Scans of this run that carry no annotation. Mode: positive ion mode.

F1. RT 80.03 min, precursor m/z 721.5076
strong (>30%): 184.0566 185.0828 661.4048 663.3058 677.3112 702.8005 703.5645
medium (5-30%): 437.2864 529.3595 537.5300 579.2802 580.5544 595.4995 620.3862 636.2465 660.1340 678.7014 704.5972

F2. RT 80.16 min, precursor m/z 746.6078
strong (>30%): 183.9496
medium (5-30%): 547.3958 605.5643 685.9584 703.2476 727.7419 728.7219 729.6018 746.6183

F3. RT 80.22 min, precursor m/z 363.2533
strong (>30%): 247.0579 302.9994 305.0592 345.1995 363.2516
medium (5-30%): 149.0686 195.1634 265.1956 303.9355 307.1135 317.2089 321.1603 327.3859 331.2485 335.2673 346.1668
weak (<5%): 179.1112 318.6672

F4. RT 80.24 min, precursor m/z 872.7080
strong (>30%): 183.9997 855.6635
medium (5-30%): 464.5057 492.4456 575.7410 599.5353 798.9924 809.5419 812.0696 813.6405 814.7358 843.9467 854.7534
weak (<5%): 687.8124 820.4890 835.7522 840.7020 856.2733

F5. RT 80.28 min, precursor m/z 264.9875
strong (>30%): 222.9764 223.9779 264.9867
medium (5-30%): 221.9923 224.9786
weak (<5%): 247.9717

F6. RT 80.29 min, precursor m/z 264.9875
strong (>30%): 247.2074
medium (5-30%): 163.0474 165.1251 181.0019 191.1903 206.9553 219.1804 223.0968 229.2559 246.1068 248.0439
weak (<5%): 206.0049 218.1272

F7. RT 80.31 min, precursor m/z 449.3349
strong (>30%): 389.0619 391.1081 431.3018
medium (5-30%): 141.0427 142.1615 289.0141 290.2629 291.1619 308.3609 309.2015 390.3728 392.1926 403.2744 404.0408 407.1907 432.1870 433.0584 440.5020

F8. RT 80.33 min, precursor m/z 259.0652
strong (>30%): 241.0873
medium (5-30%): 133.1261 171.1988 172.9985 175.1394 177.1368 179.1199 185.0807 198.1637 199.1284 203.1892 213.1233 215.0685 216.1364 217.0887 227.1906 231.1930 242.1442

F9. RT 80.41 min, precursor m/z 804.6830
strong (>30%): 184.0110
medium (5-30%): 185.0140 591.4570 744.5862 786.6619 787.8113
weak (<5%): 663.7102

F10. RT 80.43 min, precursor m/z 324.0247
strong (>30%): 263.9058 264.9082 306.1041
medium (5-30%): 235.1436 280.9493 305.2702 307.1472
weak (<5%): 288.1163

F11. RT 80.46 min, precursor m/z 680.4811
strong (>30%): 620.4548 622.0386 624.4115 662.4279 663.4065
medium (5-30%): 293.2885 325.1441 568.3182 584.3059 586.6793 595.1085 616.7949 619.5869 623.4996 637.4468 642.5038 644.4089 671.1797

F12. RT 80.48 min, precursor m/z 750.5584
strong (>30%): 184.0730
medium (5-30%): 185.0770 186.0773 387.2887 398.9940 399.9969 400.9965
weak (<5%): 205.9659

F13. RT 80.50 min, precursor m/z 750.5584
strong (>30%): 183.9919 390.3221 690.3049 691.9572 732.7845
medium (5-30%): 185.0420 361.2480 364.2117 609.5369 663.5333 693.0007 707.4658 714.3314 719.1277 731.7296 733.6470 734.9302 741.4900

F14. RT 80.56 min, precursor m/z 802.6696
strong (>30%): 184.0064
medium (5-30%): 784.7922 785.8444
weak (<5%): 185.1591

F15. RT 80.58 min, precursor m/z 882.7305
strong (>30%): 183.9668 823.8060
medium (5-30%): 478.4144 508.5128 626.1951 697.4016 782.5819 794.9601 822.8405 824.6381 864.2285 864.9880 866.0125 873.3335
weak (<5%): 504.7403 570.3809 838.8256

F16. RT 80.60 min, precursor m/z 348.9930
strong (>30%): 330.1828 331.1383
medium (5-30%): 179.0306 195.1595 224.1192 262.2590 267.1866 288.2570 289.1268 291.0272 303.0994 306.1980 307.1543 313.2036 317.2148 320.1167 331.9397 340.2002

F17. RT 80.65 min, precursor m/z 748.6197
strong (>30%): 184.0113
medium (5-30%): 185.1024 364.1979 688.6412 690.1472 713.4133 730.0280 730.8007 731.4969

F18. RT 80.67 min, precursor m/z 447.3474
strong (>30%): 141.0614 289.0948 307.0998
medium (5-30%): 99.0409 429.2546 447.3497

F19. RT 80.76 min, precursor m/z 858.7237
strong (>30%): 183.9509 841.5916 858.7357
medium (5-30%): 185.1084 186.1042 798.6259 840.6907
weak (<5%): 797.5018 800.6207

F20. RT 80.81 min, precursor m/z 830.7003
strong (>30%): 184.0148
medium (5-30%): 812.7223

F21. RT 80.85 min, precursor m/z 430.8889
strong (>30%): 318.9002 320.8705
medium (5-30%): 208.9555 210.9819
weak (<5%): 413.3186

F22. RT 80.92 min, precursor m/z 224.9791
strong (>30%): 164.8426 182.1267 183.0717
medium (5-30%): 110.0555 208.9743 210.0236

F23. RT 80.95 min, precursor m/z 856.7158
strong (>30%): 184.0070

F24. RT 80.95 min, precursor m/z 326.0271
strong (>30%): 224.9788 266.0057 266.9893
medium (5-30%): 223.9782

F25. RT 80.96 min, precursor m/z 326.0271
strong (>30%): 265.9431 266.9161
medium (5-30%): 265.0327 308.1991 309.2552
weak (<5%): 307.2367

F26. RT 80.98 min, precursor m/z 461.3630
strong (>30%): 289.2256 303.1983 401.4159 403.3064 443.3252 444.3240
medium (5-30%): 85.1162 141.1173 155.1476 307.2652 321.1814 375.1963 402.3763 405.2589 418.2632 445.2852 452.4129 459.2436

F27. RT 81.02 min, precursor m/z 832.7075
strong (>30%): 184.0542
medium (5-30%): 185.0594 186.0708 355.1340 577.0217 773.5399 774.4410 814.4365 815.4939
weak (<5%): 356.2691 708.6157 733.7191 738.0593 775.1910

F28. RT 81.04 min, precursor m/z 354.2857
strong (>30%): 103.1230 175.0953 266.9157 294.1352 336.2001 337.2626
medium (5-30%): 118.0480 211.0912 222.1494 249.1668 290.2008 291.0549 292.9913 295.1693 296.1941 311.9175 316.0922 322.0914

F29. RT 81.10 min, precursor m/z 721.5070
strong (>30%): 184.0041 703.3986
medium (5-30%): 185.0755 465.3561 483.4760 506.1958 533.5156 535.2660 661.2013 663.0310 670.1390 675.2706 677.0958 685.4198 689.4991 702.7694 704.0010 704.6484

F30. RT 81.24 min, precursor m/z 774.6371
strong (>30%): 183.9969
medium (5-30%): 716.9454 731.4907 756.3391 757.4971

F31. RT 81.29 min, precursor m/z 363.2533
strong (>30%): 247.0410 302.9592 305.1533 345.1523
medium (5-30%): 149.0289 179.0636 195.1495 246.2747 265.1297 303.9402 307.1420 317.1832 319.1137 321.0433 327.2314 331.2352 346.2792
weak (<5%): 193.0665

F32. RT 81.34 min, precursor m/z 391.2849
strong (>30%): 148.9511 279.1095
medium (5-30%): 113.0906 166.9583 261.0419 373.2955

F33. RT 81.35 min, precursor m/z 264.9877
strong (>30%): 222.9764 223.9780 264.9868
medium (5-30%): 221.9924 224.9786
weak (<5%): 247.9718

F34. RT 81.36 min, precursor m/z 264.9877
strong (>30%): 247.1901
medium (5-30%): 181.0661 205.0802 207.0390 219.1522 221.1391 223.2013 229.2487 246.1308 248.0943
weak (<5%): 167.0328 204.1011

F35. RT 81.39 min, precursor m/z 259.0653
strong (>30%): 198.9664 217.1594 241.1570 242.0915
medium (5-30%): 146.0626 157.0522 159.1031 173.0685 175.0035 184.1524 184.9755 198.2132 203.1543 213.0558 213.9308 215.0370 227.1178 240.2965

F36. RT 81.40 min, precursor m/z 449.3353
strong (>30%): 389.0537 391.0261 431.3289 432.2762
medium (5-30%): 141.1078 142.1335 289.2234 290.3285 291.1121 349.2766 365.1967 390.0711 405.3154 406.2012 407.2164 413.3009 433.1446 440.2053

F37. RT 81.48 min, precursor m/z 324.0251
strong (>30%): 263.9124 264.9854
medium (5-30%): 281.1783 305.3462 306.2330 307.1911
weak (<5%): 265.9401

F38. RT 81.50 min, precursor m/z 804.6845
strong (>30%): 183.9895
medium (5-30%): 591.4407 744.7224 786.8944 787.6967
weak (<5%): 646.6158

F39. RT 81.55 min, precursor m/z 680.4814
strong (>30%): 624.3168 662.4161 663.4213
medium (5-30%): 185.1080 571.6471 584.3329 594.9464 599.9651 603.3865 620.3121 621.0708 621.9186 622.5554 644.2982 645.2298 648.2798 664.7781 671.7970

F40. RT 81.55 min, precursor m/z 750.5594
strong (>30%): 184.0730
medium (5-30%): 185.0770 186.0771 387.2897 398.9941 399.9959 400.9968
weak (<5%): 316.9029

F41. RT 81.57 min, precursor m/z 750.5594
strong (>30%): 184.0158 364.3094 390.3426 690.1289 692.0880 707.5894 732.3038 733.3571
medium (5-30%): 185.1217 545.7253 580.2037 656.5682 665.5468 676.4049 691.2931 693.1337 721.5441 741.5905

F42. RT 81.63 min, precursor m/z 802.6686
strong (>30%): 183.9948
medium (5-30%): 784.5139 785.4814
weak (<5%): 742.2216

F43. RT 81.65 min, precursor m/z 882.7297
strong (>30%): 184.0647 823.5973
medium (5-30%): 478.4929 504.3626 577.6797 600.5818 797.6366 822.4449 824.6376 864.7166 865.6285 873.9567
weak (<5%): 186.0841 626.4636 800.8073

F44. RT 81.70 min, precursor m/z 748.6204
strong (>30%): 183.9727
medium (5-30%): 184.9911 364.2561 549.3994 688.2887 690.0496 730.4816 731.4690
weak (<5%): 491.3709 607.6863 693.8423

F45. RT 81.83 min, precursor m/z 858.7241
strong (>30%): 184.0019
medium (5-30%): 185.1249 798.6383 840.6353 841.5817
weak (<5%): 799.5802 814.6858 849.4562

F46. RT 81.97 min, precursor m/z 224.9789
strong (>30%): 113.1410 123.1089 137.1074 151.0390 167.1392 181.1913 182.1888 183.1010 197.0785 207.0543

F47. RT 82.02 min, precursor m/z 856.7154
strong (>30%): 183.9678

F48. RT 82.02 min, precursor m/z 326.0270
strong (>30%): 224.9787 266.0057 266.9892
medium (5-30%): 223.9782

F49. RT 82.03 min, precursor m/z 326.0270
strong (>30%): 265.9553 267.0550
medium (5-30%): 264.9854 307.1769 308.1090
weak (<5%): 309.1842

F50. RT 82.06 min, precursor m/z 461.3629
strong (>30%): 141.1728 155.0031 289.1375 303.1524 307.3017 401.2202 403.2054 443.2570 444.2984
medium (5-30%): 99.1211 321.2440 349.3015 402.2247 404.1300 417.1120 418.1003 419.2250 429.3814

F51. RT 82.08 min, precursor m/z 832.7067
strong (>30%): 183.9477 814.5891
medium (5-30%): 185.0020 186.0412 355.0472 549.1096 654.4048 725.1926 772.5121 774.3912 787.9042 789.6725 815.6871 823.7273
weak (<5%): 639.2612 673.6925 745.5873 796.2563

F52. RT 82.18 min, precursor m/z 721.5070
strong (>30%): 184.0093 661.3699 703.2859
medium (5-30%): 185.0764 397.4749 595.4680 636.2639 643.0359 645.3988 659.4784 662.3798 663.2878 675.6681 677.2971 685.3615 702.5880 703.9690 704.8298

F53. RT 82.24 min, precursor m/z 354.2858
strong (>30%): 103.0591 175.0869 293.9976 336.1550 337.2193
medium (5-30%): 138.0065 209.9401 217.1734 238.2036 266.1764 267.0924 291.3604 294.9567 296.2789 308.2292 309.1958 311.1278 318.1927

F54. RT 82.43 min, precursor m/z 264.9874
strong (>30%): 222.9763 223.9779 264.9866
medium (5-30%): 221.9924 224.9786
weak (<5%): 247.9719

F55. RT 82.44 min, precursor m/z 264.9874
strong (>30%): 181.1242 205.0952 208.8669 229.1786 247.2623
medium (5-30%): 137.0468 149.0724 166.1106 173.1203 195.0045 201.2100 204.1271 207.0010 219.2668 221.1494 222.1538 237.2118 246.1760

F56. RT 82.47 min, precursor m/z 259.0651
strong (>30%): 199.1334 217.1203 231.1386 241.2077 242.0815
medium (5-30%): 72.0498 135.1763 156.9189 171.0707 175.1794 177.1302 185.1497 187.1426 198.1181 213.1454 215.9993 227.2395 240.2822

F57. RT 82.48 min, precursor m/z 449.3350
strong (>30%): 389.1040 391.0233 431.3042 432.4236
medium (5-30%): 141.1351 142.1185 179.1148 289.1055 290.2563 291.2224 308.1729 309.3205 347.2760 387.3218 390.2073 392.2692 404.3286 406.0481

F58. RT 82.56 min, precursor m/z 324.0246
strong (>30%): 263.9200 264.9584
medium (5-30%): 265.9911 305.3002 306.2762
weak (<5%): 277.2472 279.8724

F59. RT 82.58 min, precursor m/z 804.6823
strong (>30%): 183.9692
medium (5-30%): 184.9347 591.4249 744.4773 745.5664 786.5978 787.6147
weak (<5%): 663.6572

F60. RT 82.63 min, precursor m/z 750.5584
strong (>30%): 184.0728 400.9965
medium (5-30%): 185.0765 186.0766 316.9027 398.9934 399.9954
weak (<5%): 361.2736 387.2877

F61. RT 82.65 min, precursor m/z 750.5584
strong (>30%): 184.0074 361.3419 690.3746 691.8767 732.5562
medium (5-30%): 390.3089 507.4923 551.5975 569.9165 664.9641 689.7383 693.0762 705.3745 707.4443 708.4541 731.7440 733.4398 734.5142

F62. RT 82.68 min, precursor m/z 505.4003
strong (>30%): 487.3884 505.4035
medium (5-30%): 420.2213 429.2855 445.1409 446.1614 447.2234 459.5196 461.3749 486.7566 488.3643 496.3304 497.0135
weak (<5%): 393.3022 431.3547 460.3920 464.0757 469.3513

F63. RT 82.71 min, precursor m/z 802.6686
strong (>30%): 183.9700
medium (5-30%): 759.7113 784.8296
weak (<5%): 184.9683

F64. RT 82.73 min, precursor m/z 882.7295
strong (>30%): 183.9776 823.6904
medium (5-30%): 504.3714 577.6403 599.6053 600.4020 614.6145 616.7623 626.3511 794.9178 797.6252 805.6331 822.6180 838.4879 850.6514 864.6030 865.5139 874.1007

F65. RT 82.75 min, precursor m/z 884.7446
strong (>30%): 183.9827 867.3439
medium (5-30%): 184.9321 478.3957 604.2086 699.3569 726.3962 799.7238 824.8293 825.6465 826.8795 848.5170 866.3627 874.8657
weak (<5%): 656.8000 742.6063 754.9381 802.5725

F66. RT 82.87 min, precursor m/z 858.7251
strong (>30%): 183.9715
medium (5-30%): 184.9958 186.0919 594.5034 798.8049 799.6176 840.7007 841.5670
weak (<5%): 822.9192

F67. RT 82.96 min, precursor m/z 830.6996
strong (>30%): 183.9593
weak (<5%): 812.6162

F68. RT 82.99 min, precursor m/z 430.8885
strong (>30%): 318.8943 320.8843
medium (5-30%): 208.8694 210.9126
weak (<5%): 413.1873

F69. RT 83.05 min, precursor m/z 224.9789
strong (>30%): 129.0578 179.0949 207.2167
medium (5-30%): 187.8906
weak (<5%): 139.8967

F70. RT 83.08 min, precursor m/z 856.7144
strong (>30%): 183.9758
medium (5-30%): 838.6453

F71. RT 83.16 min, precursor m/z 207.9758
strong (>30%): 125.0455 135.0194 137.0366 139.0724 151.1037 163.0813 165.0446 179.8469 189.0764 191.0469 195.0135
medium (5-30%): 111.0275

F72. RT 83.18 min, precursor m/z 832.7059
strong (>30%): 184.0196
medium (5-30%): 184.9648 355.1289 575.6327 577.0526 654.2412 660.4088 745.6556 772.1375 773.5061 813.5676 814.7665 815.6210
weak (<5%): 185.9545 774.6515 823.3943

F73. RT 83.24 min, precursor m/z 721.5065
strong (>30%): 183.9930 661.4203 703.3319
medium (5-30%): 185.2062 437.2005 485.2340 561.3104 595.5146 636.2946 645.3677 652.1143 663.2128 665.4518 675.0153 677.0753 678.8967 685.1476 704.3248

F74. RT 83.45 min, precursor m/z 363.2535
strong (>30%): 247.1214 302.9009 305.0299 345.1830
medium (5-30%): 99.0623 148.9578 195.0982 265.2497 275.3042 303.9228 307.0778 320.0341 321.1437 327.1704 346.1272
weak (<5%): 257.1517 301.2373 317.1789

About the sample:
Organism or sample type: Homo sapiens
Mass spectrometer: LTQ Orbitrap Velos
Material: cultured lung cells, lipid extract
Extract: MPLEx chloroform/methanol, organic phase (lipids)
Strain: Calu-3
Method: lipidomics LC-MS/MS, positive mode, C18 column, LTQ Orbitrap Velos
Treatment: pandemic H1N1 influenza virus (Cal04)
Time: 0 h
Dataset: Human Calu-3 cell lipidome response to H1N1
